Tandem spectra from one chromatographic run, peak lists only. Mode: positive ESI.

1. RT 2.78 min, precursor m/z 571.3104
[377.2523 405]
[389.2505 350]
[496.2776 706]
[521.2729 4114]
[522.2763 697]
[539.2833 10000]
[540.2866 1688]

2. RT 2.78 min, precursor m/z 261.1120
[141.0696 1067]
[159.0802 1046]
[169.0644 1127]
[174.0672 909]
[186.0674 1404]
[189.0908 4438]
[201.0908 10000]
[202.0942 787]
[219.1014 5957]
[261.1093 887]

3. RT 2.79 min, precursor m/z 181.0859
[84.9601 1027]
[91.0546 2179]
[93.0702 4102]
[103.0545 1191]
[121.0649 4827]
[149.0597 1387]
[157.0106 1162]
[166.0623 3662]
[174.9846 822]
[181.0856 10000]

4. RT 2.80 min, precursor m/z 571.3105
[114.0914 382]
[377.2511 484]
[378.2359 426]
[389.2511 414]
[496.2780 589]
[521.2725 3782]
[522.2750 1606]
[539.2836 10000]
[540.2866 5029]
[541.2893 520]

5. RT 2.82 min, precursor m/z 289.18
[64.0534 2244]
[64.0571 5527]
[105.0700 2361]
[145.1008 2537]
[199.1473 1854]
[201.1635 10000]
[209.0955 1841]
[225.1633 8623]
[243.1736 9253]
[247.1684 2983]

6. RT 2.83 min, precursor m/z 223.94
[55.9351 1179]
[62.0191 10000]
[71.9298 1802]
[93.0700 1227]
[155.9744 2213]
[165.0065 3179]
[165.0546 1624]
[177.0908 1626]
[177.9560 1230]
[205.0856 4946]

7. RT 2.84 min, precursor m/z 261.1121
[141.0694 1027]
[159.0801 743]
[169.0643 1140]
[174.0673 856]
[186.0672 1643]
[189.0907 4202]
[201.0906 10000]
[202.0938 825]
[219.1011 5562]
[246.0524 747]

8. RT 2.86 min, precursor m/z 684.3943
[502.3388 351]
[539.2833 473]
[609.3638 609]
[616.3459 316]
[634.3569 3411]
[635.3569 699]
[652.3674 10000]
[653.3701 1812]

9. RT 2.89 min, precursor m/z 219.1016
[131.0854 3284]
[134.9559 2469]
[157.0106 2478]
[157.0644 2196]
[159.0067 3137]
[159.0804 3740]
[174.0674 4536]
[189.0910 10000]
[201.0909 4241]
[219.1009 3882]

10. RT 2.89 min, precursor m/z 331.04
[96.0811 486]
[114.0914 4658]
[271.0232 1580]
[273.1231 465]
[299.0181 10000]
[300.0231 984]
[315.0133 853]
[316.0206 5229]
[317.0240 360]
[331.0442 5601]

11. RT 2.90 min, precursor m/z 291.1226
[159.0802 1823]
[170.0724 1666]
[171.0802 1083]
[187.0751 3125]
[189.0908 1359]
[204.0774 1133]
[216.0779 2485]
[231.1013 6929]
[249.1118 10000]
[291.1222 3113]

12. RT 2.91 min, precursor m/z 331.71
[96.0811 450]
[114.0916 3550]
[271.0235 1633]
[299.0184 10000]
[300.0226 1844]
[316.0210 5405]
[317.0240 939]

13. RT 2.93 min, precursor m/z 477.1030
[313.0337 1357]
[314.0413 1370]
[330.0365 1975]
[345.0600 10000]
[346.0634 1281]

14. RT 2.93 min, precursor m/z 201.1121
[55.0550 5850]
[63.9690 317]
[83.0497 2162]
[101.0601 7803]
[111.0444 10000]
[112.0478 340]
[129.0548 4802]
[147.0652 936]
[201.1121 2751]

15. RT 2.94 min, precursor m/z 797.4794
[539.2814 580]
[652.3647 354]
[722.4422 417]
[747.4411 3682]
[748.4386 807]
[765.4518 10000]
[766.4543 2114]

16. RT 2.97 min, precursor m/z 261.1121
[131.0858 851]
[141.0698 905]
[159.0806 676]
[169.0646 978]
[174.0676 704]
[186.0674 1239]
[189.0909 4390]
[201.0910 10000]
[202.0943 667]
[219.1015 5723]

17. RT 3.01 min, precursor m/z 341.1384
[114.0915 4614]
[137.0596 10000]
[175.0752 1902]
[187.0752 4075]
[189.0907 2605]
[239.0697 2300]
[263.1062 3184]
[270.0881 3677]
[271.0959 4492]
[291.1011 8228]

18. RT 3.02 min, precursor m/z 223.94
[62.0191 10000]
[63.9240 2356]
[71.9299 1630]
[72.9376 1049]
[90.9482 1093]
[93.0702 1284]
[155.9744 2222]
[165.0066 3157]
[165.0536 1606]
[177.9564 1832]

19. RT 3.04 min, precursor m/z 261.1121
[141.0697 896]
[159.0804 1018]
[169.0645 1125]
[174.0676 826]
[186.0672 1475]
[189.0908 4561]
[201.0908 10000]
[202.0944 807]
[219.1013 6299]
[261.1085 762]

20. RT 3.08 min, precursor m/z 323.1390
[64.9233 638]
[64.9269 359]
[106.0653 1842]
[107.0733 1082]
[120.0807 1059]
[250.1220 1305]
[277.1331 3506]
[305.1280 10000]
[306.1315 1283]
[323.1383 1381]

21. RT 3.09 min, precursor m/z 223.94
[62.0191 10000]
[71.9298 1558]
[90.9481 1267]
[118.9248 1270]
[121.0648 992]
[137.0115 1267]
[155.9745 2361]
[165.0064 2612]
[165.0543 1309]
[177.9559 1830]

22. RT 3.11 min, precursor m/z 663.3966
[96.0811 1995]
[114.0914 6108]
[228.1590 10000]
[273.1230 1769]
[274.1058 1213]
[341.2421 878]
[386.2066 2988]
[387.1902 3167]
[500.2728 1088]
[613.3575 930]

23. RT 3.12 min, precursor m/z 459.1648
[87.0446 458]
[114.0916 4360]
[167.0702 7427]
[179.9332 536]
[185.0595 737]
[189.0908 1151]
[230.0575 728]
[245.0800 10000]
[246.0855 487]

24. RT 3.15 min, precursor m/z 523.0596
[114.0914 2101]
[176.9850 1921]
[194.9964 10000]
[213.0070 5728]
[253.0382 988]
[271.0490 2266]
[341.0327 8145]
[359.0438 3171]
[385.0225 2062]
[403.0335 7681]

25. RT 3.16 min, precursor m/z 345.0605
[114.0915 1952]
[285.0412 1120]
[313.0338 10000]
[314.0385 1984]
[315.0128 1514]
[329.0297 610]
[330.0366 9663]
[331.0414 835]
[345.0600 7100]

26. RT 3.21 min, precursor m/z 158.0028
[55.9351 2363]
[78.9975 2040]
[97.0079 2935]
[106.9922 10000]
[115.9643 987]
[117.9596 562]
[125.0026 9824]
[128.9508 2861]
[135.9453 1511]
[146.9612 764]

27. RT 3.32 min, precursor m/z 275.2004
[81.0703 3818]
[91.0546 3486]
[93.0702 3608]
[105.0701 6294]
[107.0857 3311]
[119.0856 6885]
[133.1011 10000]
[145.1011 2847]
[147.1166 5327]
[275.2002 7632]

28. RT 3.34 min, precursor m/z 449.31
[69.0703 464]
[96.0812 1259]
[114.0915 10000]
[115.0949 934]
[132.1022 318]
[209.1650 1143]
[227.1754 441]
[228.1588 1076]
[322.2477 545]
[386.2053 416]

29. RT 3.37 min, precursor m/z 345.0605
[114.0913 365]
[285.0390 1302]
[313.0335 10000]
[314.0391 1545]
[315.0125 1337]
[329.0279 478]
[330.0363 9639]
[331.0387 818]
[345.0597 7212]

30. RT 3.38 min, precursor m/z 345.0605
[114.0913 657]
[285.0389 1361]
[286.0443 423]
[313.0336 10000]
[314.0376 4272]
[315.0130 1355]
[329.0275 417]
[330.0363 9092]
[331.0397 3469]
[345.0599 6138]

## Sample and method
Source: Euphorbiaceae
Instrument: Q-Exactive Plus
Preparation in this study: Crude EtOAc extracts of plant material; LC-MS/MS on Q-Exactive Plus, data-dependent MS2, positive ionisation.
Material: plant crude extract
Extract: ethyl acetate
Setting: New Caledonia
Method: Q-Exactive Plus, ddMS2, positive mode
Project: New Caledonian Euphorbiaceae part2
